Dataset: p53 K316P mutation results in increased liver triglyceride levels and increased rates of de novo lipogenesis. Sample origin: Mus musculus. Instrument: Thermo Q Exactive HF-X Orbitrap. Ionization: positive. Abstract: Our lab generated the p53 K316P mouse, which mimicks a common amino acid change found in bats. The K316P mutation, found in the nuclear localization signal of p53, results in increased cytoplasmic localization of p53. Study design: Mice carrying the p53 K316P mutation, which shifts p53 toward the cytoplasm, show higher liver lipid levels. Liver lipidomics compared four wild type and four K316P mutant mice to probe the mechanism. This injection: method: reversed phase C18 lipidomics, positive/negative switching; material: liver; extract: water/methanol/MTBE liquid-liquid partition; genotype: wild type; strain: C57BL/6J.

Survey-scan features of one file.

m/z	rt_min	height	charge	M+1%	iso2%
1564.1290	11.35	6.6e6	1	84	57
1492.1321	11.35	6.3e6	1	92	-
766.5758	11.35	6.2e6	1	37	-
870.6339	11.35	4.2e6	1	51	-
1516.1275	11.35	4.0e6	-	-	-
834.5390	11.35	3.8e6	-	-	-
649.5177	11.35	3.6e6	-	-	-
1514.1139	11.35	3.3e6	1	77	-
1518.1457	11.35	3.3e6	1	87	-
569.5415	11.35	3.2e6	-	-	-
742.5379	11.35	2.8e6	1	61	-
369.3366	11.35	2.4e6	-	-	-
537.4881	11.35	2.3e6	-	-	-
730.6066	11.35	2.2e6	1	65	-
1540.1304	11.35	1.9e6	-	-	-
892.7456	11.35	1.7e6	-	-	-
1590.1452	11.35	1.5e6	-	-	-
640.5005	11.35	9.9e5	-	-	-
804.6352	11.38	2.6e7	1	48	13
864.6475	11.38	2.1e7	1	51	-
764.6408	11.38	1.4e7	1	59	16
825.6566	11.38	1.0e7	-	-	-
603.4966	11.38	6.7e6	1	37	-
790.5315	11.38	5.0e6	1	44	-
563.5040	11.38	4.9e6	1	37	-
602.5870	11.38	4.9e6	1	38	-
717.5412	11.38	3.8e6	-	-	-
819.6455	11.38	3.7e6	-	-	-
782.6529	11.38	2.9e6	1	68	-
805.5559	11.38	2.0e6	-	-	-
325.2739	11.38	1.9e6	-	-	-
828.5494	11.38	1.9e6	-	-	-
856.5853	11.38	1.3e6	-	-	-
765.5267	11.38	1.3e6	-	-	-
666.5808	11.40	7.2e6	1	44	-
626.5876	11.40	6.9e6	1	44	-
830.6067	11.40	5.6e6	1	53	-
878.6630	11.40	3.4e6	1	50	-
781.5559	11.40	2.2e6	-	-	-
296.2950	11.40	1.6e6	-	-	-
